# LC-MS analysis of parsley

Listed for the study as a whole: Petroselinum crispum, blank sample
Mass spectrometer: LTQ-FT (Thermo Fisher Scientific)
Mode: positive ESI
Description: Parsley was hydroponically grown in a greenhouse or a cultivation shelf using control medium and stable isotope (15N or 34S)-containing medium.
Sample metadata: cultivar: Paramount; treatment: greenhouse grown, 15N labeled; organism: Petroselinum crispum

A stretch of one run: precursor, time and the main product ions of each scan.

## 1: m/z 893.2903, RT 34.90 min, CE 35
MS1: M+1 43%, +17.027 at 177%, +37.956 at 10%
300.8065, 422; 530.2277, 220; 594.1570, 450; 629.2882, 438; 700.2983, 260; 712.0548, 651; 762.4078, 999; 814.1608, 573; 876.6974, 395

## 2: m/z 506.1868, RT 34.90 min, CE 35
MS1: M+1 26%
145.0541, 58; 152.1974, 27; 162.9136, 35; 195.1454, 26; 308.9861, 24; 327.2371, 999; 338.8583, 352; 344.1609, 29; 357.3183, 868; 372.1899, 20; 378.2907, 20; 392.9121, 21; 398.1025, 279; 417.8013, 35; 445.3282, 69; 470.2086, 26; 475.9633, 29; 488.3062, 110; 489.4237, 50

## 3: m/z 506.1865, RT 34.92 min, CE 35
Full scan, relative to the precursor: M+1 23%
163.1366, 43; 163.9065, 47; 191.1208, 42; 311.1187, 43; 320.9773, 456; 327.0970, 701; 327.7282, 35; 330.0411, 76; 336.1987, 74; 338.4099, 182; 339.0685, 577; 357.2562, 999; 371.2403, 51; 373.2457, 44; 375.7732, 81; 397.7752, 375; 432.1535, 33; 446.5008, 160; 447.1783, 45; 488.4585, 188; 489.3040, 31; 491.1400, 115

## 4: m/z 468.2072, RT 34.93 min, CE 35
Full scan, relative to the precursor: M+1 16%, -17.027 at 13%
166.9176, 121; 290.8682, 66; 292.0842, 41; 293.2223, 84; 306.1804, 310; 307.1342, 635; 323.1192, 180; 324.2168, 999; 346.1261, 50; 378.3719, 121; 379.0902, 96; 380.1513, 218; 402.3207, 53; 414.2578, 43; 415.0481, 202; 420.0160, 45; 423.1031, 44; 424.3910, 57; 432.1636, 205; 433.0124, 724; 450.2806, 243; 450.9269, 163

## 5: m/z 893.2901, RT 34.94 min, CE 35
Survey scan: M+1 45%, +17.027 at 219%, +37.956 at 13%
447.0106, 518; 469.9271, 260; 501.0857, 401; 511.8958, 274; 600.4002, 257; 629.3147, 999; 700.4501, 257; 714.3395, 441; 746.3597, 351; 772.3411, 295; 858.0846, 202; 875.8849, 362; 877.5846, 167

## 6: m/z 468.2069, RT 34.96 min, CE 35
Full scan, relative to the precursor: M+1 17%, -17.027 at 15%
145.1295, 29; 166.9591, 45; 257.0117, 28; 262.9748, 40; 288.3266, 41; 293.0973, 63; 307.1070, 880; 324.1586, 999; 326.1852, 23; 343.0642, 30; 378.2695, 38; 379.9513, 103; 394.2119, 22; 396.6877, 48; 397.3673, 48; 413.3957, 38; 415.3488, 97; 420.1837, 21; 432.9211, 601; 449.2989, 30; 450.2051, 171; 450.9005, 53

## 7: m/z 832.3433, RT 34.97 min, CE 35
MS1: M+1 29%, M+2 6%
285.0387, 267; 351.0369, 217; 361.2374, 565; 413.9554, 119; 446.0097, 221; 453.4436, 172; 561.6549, 234; 610.1968, 122; 640.6497, 364; 680.0710, 311; 702.4299, 528; 716.0900, 373; 788.3307, 219; 795.9410, 135; 796.6960, 530; 800.5721, 421; 813.8577, 367; 821.1299, 999

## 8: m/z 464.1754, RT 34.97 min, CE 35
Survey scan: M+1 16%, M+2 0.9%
145.0221, 77; 146.8388, 49; 163.8851, 88; 164.9567, 83; 268.8702, 27; 290.2173, 239; 304.1268, 91; 305.1139, 108; 320.1070, 48; 320.8923, 370; 321.8857, 714; 322.9424, 993; 324.1635, 115; 338.7984, 299; 339.9013, 545; 340.8536, 999; 358.3102, 70; 378.1936, 261; 412.1908, 29; 430.4998, 68; 447.4584, 57; 448.3750, 91

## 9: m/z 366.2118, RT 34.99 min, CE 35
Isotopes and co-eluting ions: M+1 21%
121.1522, 258; 193.1016, 215; 234.0789, 172; 246.0088, 145; 259.1209, 272; 263.8211, 243; 269.2769, 214; 270.9751, 262; 278.1090, 531; 289.9864, 171; 305.8095, 243; 309.2917, 329; 313.1584, 157; 320.2206, 422; 336.3288, 315; 338.3733, 128; 348.0596, 999; 352.1742, 297

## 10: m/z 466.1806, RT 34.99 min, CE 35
144.8710, 74; 146.0445, 39; 162.9705, 246; 163.9390, 84; 164.9160, 161; 290.0735, 290; 303.2500, 48; 304.2197, 78; 305.0445, 142; 320.7260, 354; 321.9505, 999; 323.0026, 923; 324.0904, 118; 339.1776, 402; 340.0964, 561; 340.9322, 994; 358.2047, 78; 378.0930, 398; 412.2414, 99; 413.1723, 42; 422.2242, 38; 448.3313, 224

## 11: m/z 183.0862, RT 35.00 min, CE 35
68.9317, 32; 99.0533, 23; 110.9831, 34; 123.0594, 28; 129.0282, 107; 137.0317, 46; 141.9722, 24; 146.9240, 572; 155.0927, 30; 164.9679, 999

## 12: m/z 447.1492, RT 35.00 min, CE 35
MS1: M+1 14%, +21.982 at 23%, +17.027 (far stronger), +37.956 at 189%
183.0262, 311; 253.1837, 581; 254.1894, 699; 257.1241, 155; 267.2727, 279; 268.2254, 211; 285.0727, 146; 288.9707, 130; 325.1420, 252; 335.2031, 133; 348.6752, 169; 353.2544, 103; 368.3416, 107; 386.4753, 191; 389.3893, 391; 393.2427, 99; 400.8835, 249; 403.1231, 171; 411.2566, 116; 425.1974, 227; 428.7091, 379; 429.3497, 999

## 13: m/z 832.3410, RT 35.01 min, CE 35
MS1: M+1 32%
286.1731, 283; 301.3037, 157; 355.0576, 168; 360.3042, 167; 522.1092, 183; 656.1364, 842; 725.1054, 285; 768.3582, 169; 788.4655, 321; 796.2939, 155; 813.8397, 999; 815.1069, 195

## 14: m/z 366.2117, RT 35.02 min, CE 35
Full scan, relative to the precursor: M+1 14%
133.0642, 360; 174.0242, 604; 203.9119, 533; 216.1302, 618; 219.1973, 246; 263.2046, 204; 276.2246, 268; 291.0428, 675; 294.9544, 219; 305.8609, 637; 307.2289, 254; 313.1967, 466; 319.1506, 229; 321.9475, 515; 330.2689, 467; 331.1238, 539; 334.1456, 219; 336.2733, 346; 339.3183, 282; 348.2470, 999; 348.9880, 516; 351.1856, 388

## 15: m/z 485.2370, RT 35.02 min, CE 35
173.0412, 80; 191.1588, 220; 237.1078, 40; 305.3007, 71; 309.1212, 999; 401.2646, 54; 449.2217, 23; 467.1145, 423

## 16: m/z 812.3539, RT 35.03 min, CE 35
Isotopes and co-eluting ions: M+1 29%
261.2671, 244; 487.3068, 254; 493.5591, 195; 518.1685, 732; 520.2446, 145; 573.6970, 337; 601.0965, 179; 631.7789, 271; 650.1177, 244; 728.4935, 999; 732.4001, 310; 736.4426, 293; 794.3131, 457

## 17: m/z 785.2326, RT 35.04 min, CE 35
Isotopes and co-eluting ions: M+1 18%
317.1957, 222; 323.2303, 258; 327.0277, 269; 409.0804, 246; 435.2393, 258; 491.2474, 368; 512.4078, 383; 521.5327, 253; 537.3304, 305; 552.3871, 319; 561.6603, 303; 589.4320, 348; 591.0360, 276; 609.0309, 622; 615.5441, 255; 645.2943, 277; 659.3554, 281; 721.3506, 317; 723.7090, 230; 725.5565, 340; 767.2311, 999; 775.0710, 477

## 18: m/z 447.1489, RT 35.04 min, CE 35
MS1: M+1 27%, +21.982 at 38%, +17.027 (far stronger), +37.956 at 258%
138.8562, 80; 166.9647, 80; 183.2074, 999; 239.1535, 143; 252.9750, 157; 267.8747, 404; 285.1879, 194; 301.3149, 91; 315.2897, 89; 325.3817, 108; 333.3619, 84; 357.1577, 68; 370.9510, 235; 386.8062, 93; 389.3874, 897; 390.9063, 65; 394.0273, 89; 399.4343, 80; 401.1805, 67; 403.1407, 196; 419.6657, 125; 429.2964, 765

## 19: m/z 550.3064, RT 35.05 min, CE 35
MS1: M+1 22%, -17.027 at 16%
371.2057, 999

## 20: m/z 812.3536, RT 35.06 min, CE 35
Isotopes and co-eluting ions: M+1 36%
247.1633, 346; 346.9255, 294; 454.1418, 96; 499.1033, 223; 518.0820, 200; 541.2928, 182; 574.9030, 119; 624.2037, 104; 631.2488, 120; 649.7394, 344; 678.9272, 104; 679.8286, 242; 680.5278, 249; 738.2955, 187; 758.1355, 113; 793.9442, 999

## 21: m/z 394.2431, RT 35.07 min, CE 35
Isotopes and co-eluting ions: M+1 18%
122.9467, 63; 132.8224, 97; 135.0832, 104; 168.9329, 361; 191.0760, 61; 232.0964, 205; 233.1469, 88; 246.0446, 228; 276.6914, 190; 285.2782, 88; 289.7016, 106; 302.1526, 112; 313.0425, 348; 317.3020, 65; 319.3187, 102; 331.1653, 167; 345.9008, 74; 348.7092, 168; 364.0427, 145; 367.3513, 65; 376.0612, 999; 377.1525, 402

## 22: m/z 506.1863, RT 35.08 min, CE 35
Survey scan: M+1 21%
289.1831, 84; 327.1613, 359; 328.1318, 83; 331.2007, 54; 337.2190, 37; 339.0510, 41; 341.3476, 34; 342.3793, 49; 345.3330, 160; 347.2654, 41; 363.1644, 85; 375.3156, 45; 377.1770, 66; 410.1774, 31; 417.1715, 68; 418.7631, 64; 429.3215, 52; 445.4277, 40; 453.1706, 54; 471.1367, 403; 489.0785, 999; 497.8828, 83

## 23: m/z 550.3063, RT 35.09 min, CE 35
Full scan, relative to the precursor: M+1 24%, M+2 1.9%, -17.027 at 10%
371.1859, 999

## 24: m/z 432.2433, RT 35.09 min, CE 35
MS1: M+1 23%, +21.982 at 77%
147.0157, 25; 253.0449, 999

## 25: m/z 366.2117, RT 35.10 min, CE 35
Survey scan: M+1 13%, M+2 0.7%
133.1141, 153; 134.1306, 169; 151.0165, 54; 170.0374, 79; 221.1594, 155; 280.9850, 63; 283.2339, 201; 295.1334, 110; 296.1107, 170; 305.1524, 64; 307.2282, 58; 313.3279, 321; 314.1647, 999; 320.9021, 56; 323.1861, 129; 329.3936, 59; 331.0178, 291; 332.1684, 370; 336.9777, 73; 339.3047, 120; 344.7207, 71; 349.1562, 886

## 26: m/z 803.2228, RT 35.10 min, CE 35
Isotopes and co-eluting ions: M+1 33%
317.0822, 413; 479.1286, 999; 520.8486, 21; 571.1389, 22; 640.8610, 988; 643.2747, 24; 671.4286, 33; 707.3757, 38; 713.4078, 24; 759.2460, 23; 784.2304, 24; 785.2662, 108

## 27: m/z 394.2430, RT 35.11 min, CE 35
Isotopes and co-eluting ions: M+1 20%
123.0742, 191; 132.9003, 831; 166.1416, 109; 191.0579, 249; 197.2227, 252; 200.1939, 151; 207.1257, 97; 217.1776, 103; 217.9957, 85; 220.2185, 204; 247.1518, 296; 295.0210, 194; 297.3488, 157; 301.3430, 103; 313.0558, 402; 314.2764, 144; 320.1495, 658; 331.8832, 119; 336.2862, 385; 340.9529, 245; 376.3178, 999; 377.3406, 285

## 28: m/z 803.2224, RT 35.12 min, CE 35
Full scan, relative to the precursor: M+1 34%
286.9434, 32; 317.1682, 579; 359.1624, 48; 383.0850, 42; 461.3990, 29; 479.0633, 999; 623.0627, 27; 640.9796, 816; 705.4394, 23; 714.2601, 28; 785.4685, 73

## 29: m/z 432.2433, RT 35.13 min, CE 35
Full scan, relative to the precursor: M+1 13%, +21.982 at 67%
253.1144, 999

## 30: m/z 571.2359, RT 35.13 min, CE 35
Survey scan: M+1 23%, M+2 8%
276.3287, 41; 338.3271, 24; 373.0016, 28; 377.1437, 27; 389.1098, 46; 394.3577, 52; 396.3963, 33; 397.1474, 74; 409.2925, 999; 410.4531, 25; 415.3953, 30; 432.9912, 33; 437.2643, 36; 439.2865, 41; 449.2692, 26; 490.7241, 77; 499.7944, 25; 505.1608, 56; 526.7136, 26; 527.3489, 43; 535.0530, 57; 553.1491, 239

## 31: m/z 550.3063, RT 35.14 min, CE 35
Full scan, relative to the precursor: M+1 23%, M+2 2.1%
371.1642, 999; 372.2645, 120; 375.1546, 36

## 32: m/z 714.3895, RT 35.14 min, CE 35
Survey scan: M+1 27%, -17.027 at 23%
232.8273, 234; 322.9890, 999; 339.8983, 124; 345.1592, 138; 355.2701, 214; 371.1478, 188; 484.8207, 382; 499.4517, 198; 528.0546, 157; 529.6230, 186; 552.3751, 643; 560.4843, 252; 587.4299, 137; 610.4619, 185; 624.6913, 427; 660.1631, 161; 661.0895, 170; 665.7347, 182; 670.1208, 129; 678.9225, 143; 697.4628, 186; 704.8419, 168

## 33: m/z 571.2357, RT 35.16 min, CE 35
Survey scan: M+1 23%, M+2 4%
309.1506, 26; 312.2407, 40; 329.2111, 31; 361.2136, 26; 375.2859, 37; 389.1741, 61; 391.1526, 28; 393.1481, 54; 394.0448, 62; 406.3285, 33; 409.2131, 999; 419.0568, 40; 421.8948, 29; 423.2603, 88; 475.5016, 48; 476.8859, 46; 493.9821, 29; 506.8295, 37; 519.0677, 26; 525.6796, 69; 553.1965, 224; 558.5466, 59

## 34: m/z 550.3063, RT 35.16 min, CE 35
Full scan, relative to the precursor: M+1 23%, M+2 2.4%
371.1724, 999; 372.2249, 60; 375.1259, 26

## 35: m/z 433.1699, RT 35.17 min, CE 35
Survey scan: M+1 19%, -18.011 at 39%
139.0902, 22; 253.1110, 999; 254.1784, 94; 266.8835, 22; 326.8651, 40; 415.1571, 118

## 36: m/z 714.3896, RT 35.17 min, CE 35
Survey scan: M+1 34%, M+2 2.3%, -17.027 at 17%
271.0128, 254; 306.3600, 135; 310.7000, 114; 312.2561, 150; 321.0768, 861; 322.0492, 524; 323.0924, 999; 348.3046, 153; 451.0452, 145; 484.3358, 103; 484.9878, 107; 504.0936, 125; 534.2590, 146; 538.2817, 92; 543.5502, 251; 546.2062, 155; 552.3089, 241; 565.4029, 382; 626.3260, 171; 633.9547, 258; 660.7662, 691; 696.5266, 307

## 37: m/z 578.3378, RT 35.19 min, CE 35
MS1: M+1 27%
177.0872, 26; 265.1501, 20; 283.1661, 31; 371.1724, 999

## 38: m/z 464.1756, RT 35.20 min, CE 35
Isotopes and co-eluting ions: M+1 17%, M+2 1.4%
144.9929, 80; 162.8808, 209; 266.7137, 34; 284.8891, 22; 288.0992, 48; 303.0732, 73; 320.1696, 161; 320.8586, 999; 339.0948, 557; 355.9497, 43; 446.3787, 55

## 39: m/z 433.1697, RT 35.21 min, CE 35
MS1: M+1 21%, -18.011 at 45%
139.0231, 59; 172.9460, 23; 253.0831, 999; 254.1321, 153; 267.1175, 32; 271.0653, 27; 276.9173, 36; 302.9003, 21; 326.7864, 39; 387.0358, 29; 397.2469, 60; 415.1461, 212; 423.7885, 22

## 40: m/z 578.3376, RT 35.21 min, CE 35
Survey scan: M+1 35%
177.0675, 32; 283.2346, 26; 371.1813, 999

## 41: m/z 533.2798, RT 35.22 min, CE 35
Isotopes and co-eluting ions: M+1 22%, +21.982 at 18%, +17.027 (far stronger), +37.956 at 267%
177.0900, 212; 266.8880, 302; 305.0557, 164; 329.2062, 234; 357.3159, 423; 371.4558, 185; 401.3003, 249; 403.3527, 183; 409.2678, 163; 417.3227, 171; 445.2959, 233; 450.6570, 263; 453.2712, 301; 459.1475, 185; 471.4521, 799; 473.2996, 154; 475.0146, 219; 489.0147, 292; 491.3704, 235; 497.4017, 181; 515.1525, 999; 524.5930, 205

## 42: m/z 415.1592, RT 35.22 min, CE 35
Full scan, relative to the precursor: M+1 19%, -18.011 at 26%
139.0051, 95; 202.8493, 152; 226.9796, 77; 229.2374, 129; 235.2171, 66; 245.3051, 122; 247.1423, 101; 253.0948, 74; 257.2758, 74; 265.1620, 65; 271.1343, 60; 275.1778, 106; 293.1978, 90; 299.1028, 54; 310.8781, 56; 329.3239, 59; 333.1913, 67; 349.2037, 141; 371.2183, 170; 379.0816, 149; 385.2465, 292; 397.1439, 999

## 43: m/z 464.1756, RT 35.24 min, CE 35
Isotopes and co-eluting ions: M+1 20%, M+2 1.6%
144.9683, 101; 159.0148, 34; 162.9715, 246; 252.8451, 43; 288.0391, 62; 302.8928, 94; 320.1378, 206; 320.9409, 999; 338.1523, 136; 338.9543, 765; 356.0463, 38; 428.3175, 29; 445.9825, 48; 446.7129, 63

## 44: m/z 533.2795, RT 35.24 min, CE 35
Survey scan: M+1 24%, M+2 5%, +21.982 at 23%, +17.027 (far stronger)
204.9789, 97; 247.2568, 243; 283.2995, 94; 299.2391, 128; 317.1528, 141; 335.2667, 180; 353.1955, 185; 357.0392, 431; 361.3812, 97; 371.2768, 117; 391.3820, 97; 399.3259, 78; 401.1855, 113; 403.4715, 169; 425.1500, 139; 457.3749, 139; 469.1122, 125; 471.2217, 483; 487.2665, 125; 489.1614, 110; 497.3204, 300; 515.3033, 999

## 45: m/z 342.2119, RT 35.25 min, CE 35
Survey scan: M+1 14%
279.1492, 35; 297.0632, 999

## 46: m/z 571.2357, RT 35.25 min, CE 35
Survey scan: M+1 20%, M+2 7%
409.2421, 999; 410.2782, 244; 437.2485, 26; 483.4144, 27; 509.4510, 24; 527.5159, 29; 536.4786, 21; 553.2003, 120; 554.1862, 28; 562.6592, 20

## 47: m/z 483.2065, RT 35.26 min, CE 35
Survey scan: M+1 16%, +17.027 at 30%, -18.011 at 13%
147.0251, 24; 263.3217, 43; 291.2619, 49; 321.2467, 70; 333.0686, 28; 335.2624, 253; 375.3959, 22; 387.1625, 21; 392.8762, 31; 401.3507, 23; 417.2448, 30; 429.1977, 23; 435.1877, 37; 439.4469, 33; 447.1963, 101; 449.7943, 75; 465.2912, 999; 473.7548, 37

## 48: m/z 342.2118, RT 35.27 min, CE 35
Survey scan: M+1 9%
279.1407, 37; 297.0972, 999

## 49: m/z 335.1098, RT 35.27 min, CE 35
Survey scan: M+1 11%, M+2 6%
171.0028, 94; 172.0857, 70; 172.9012, 56; 181.1202, 92; 205.2178, 59; 213.1702, 50; 228.9805, 67; 232.9906, 112; 247.1027, 49; 257.2828, 52; 261.0662, 72; 263.2469, 48; 270.1147, 63; 277.2393, 999; 285.1138, 98; 286.1779, 749; 287.1377, 482; 289.0717, 167; 294.2601, 54; 299.0716, 104; 317.2639, 693; 326.1941, 56

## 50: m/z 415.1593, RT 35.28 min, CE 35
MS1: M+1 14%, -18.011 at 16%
127.1249, 66; 139.1013, 102; 149.0491, 72; 166.9773, 191; 178.9981, 119; 191.1643, 155; 220.9835, 72; 229.0045, 81; 257.1198, 124; 259.0244, 67; 289.2280, 87; 309.0359, 84; 340.9494, 67; 349.1151, 149; 351.1008, 120; 353.1432, 114; 369.1206, 122; 379.3719, 194; 385.1913, 290; 397.1761, 999; 398.0499, 62; 405.7579, 155

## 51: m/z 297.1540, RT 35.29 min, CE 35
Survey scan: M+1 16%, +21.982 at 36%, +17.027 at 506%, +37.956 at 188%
89.0169, 57; 102.9307, 364; 133.0352, 100; 146.9817, 121; 163.0058, 46; 175.1081, 31; 177.0110, 130; 190.9794, 308; 195.0810, 31; 207.0057, 25; 209.0369, 80; 235.0939, 106; 251.1112, 544; 279.0745, 999

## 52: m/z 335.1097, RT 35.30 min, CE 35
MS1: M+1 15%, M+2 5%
144.9077, 53; 171.9566, 59; 173.0786, 159; 181.1620, 68; 189.1168, 50; 218.1773, 57; 231.2793, 65; 233.1114, 77; 242.0821, 95; 271.2384, 63; 274.1772, 94; 275.1215, 100; 275.9106, 70; 277.0797, 999; 286.0256, 812; 287.1963, 595; 289.8541, 53; 297.9191, 71; 304.2887, 101; 307.0687, 138; 316.2702, 233; 317.2482, 803

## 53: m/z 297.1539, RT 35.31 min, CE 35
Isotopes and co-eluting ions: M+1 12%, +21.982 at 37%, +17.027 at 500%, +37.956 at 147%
88.9925, 34; 102.9274, 452; 130.9423, 29; 133.0547, 118; 146.9897, 140; 163.1057, 47; 175.0798, 44; 177.0649, 139; 190.9712, 273; 195.1279, 37; 207.0363, 29; 209.0989, 68; 235.0457, 141; 251.0819, 559; 253.1544, 36; 279.0234, 999

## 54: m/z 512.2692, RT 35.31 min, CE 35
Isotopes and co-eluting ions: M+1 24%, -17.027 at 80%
204.1617, 45; 329.1583, 140; 346.2914, 65; 349.2588, 440; 350.3416, 999; 351.2500, 129; 357.6594, 109; 362.1707, 48; 365.0731, 61; 374.2583, 38; 392.2036, 110; 393.1813, 50; 419.1108, 52; 422.1640, 74; 440.8253, 123; 446.9990, 55; 450.4107, 43; 468.2958, 44; 471.5104, 38; 476.3145, 90; 494.0927, 239; 494.9570, 199

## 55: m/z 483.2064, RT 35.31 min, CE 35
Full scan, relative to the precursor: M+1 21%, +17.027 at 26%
160.9080, 21; 283.0007, 24; 299.1723, 21; 301.1791, 30; 307.2859, 33; 321.2543, 32; 335.1432, 231; 350.2580, 37; 351.2692, 22; 363.3289, 20; 367.0505, 20; 375.3199, 50; 393.2957, 31; 399.2691, 26; 417.2966, 48; 423.4767, 28; 437.0909, 28; 447.1643, 55; 465.1862, 999

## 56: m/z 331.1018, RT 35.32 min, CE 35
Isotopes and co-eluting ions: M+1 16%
169.1145, 58; 179.0983, 51; 211.0647, 242; 235.0215, 237; 265.0707, 88; 277.0734, 182; 285.2209, 25; 288.8448, 31; 295.0367, 154; 312.9357, 999

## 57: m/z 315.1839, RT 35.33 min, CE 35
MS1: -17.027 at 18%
269.0204, 28; 270.9691, 42; 273.2314, 22; 297.0155, 276; 298.1919, 999; 300.2017, 33

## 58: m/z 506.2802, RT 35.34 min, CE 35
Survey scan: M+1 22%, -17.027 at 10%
253.1880, 52; 327.1725, 999

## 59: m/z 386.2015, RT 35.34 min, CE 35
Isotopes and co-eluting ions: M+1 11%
209.0576, 24; 335.1756, 26; 371.0943, 999

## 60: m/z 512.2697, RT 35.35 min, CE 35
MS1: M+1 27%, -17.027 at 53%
172.8411, 76; 173.9897, 41; 209.1674, 41; 264.1704, 67; 311.1156, 99; 321.1582, 48; 333.0542, 91; 346.0667, 68; 348.7770, 101; 350.3365, 999; 351.3135, 114; 380.9252, 35; 387.6599, 45; 423.1128, 52; 436.3917, 49; 437.3319, 78; 451.4314, 50; 453.9482, 33; 468.1819, 48; 477.3181, 33; 494.3052, 649; 495.2046, 228
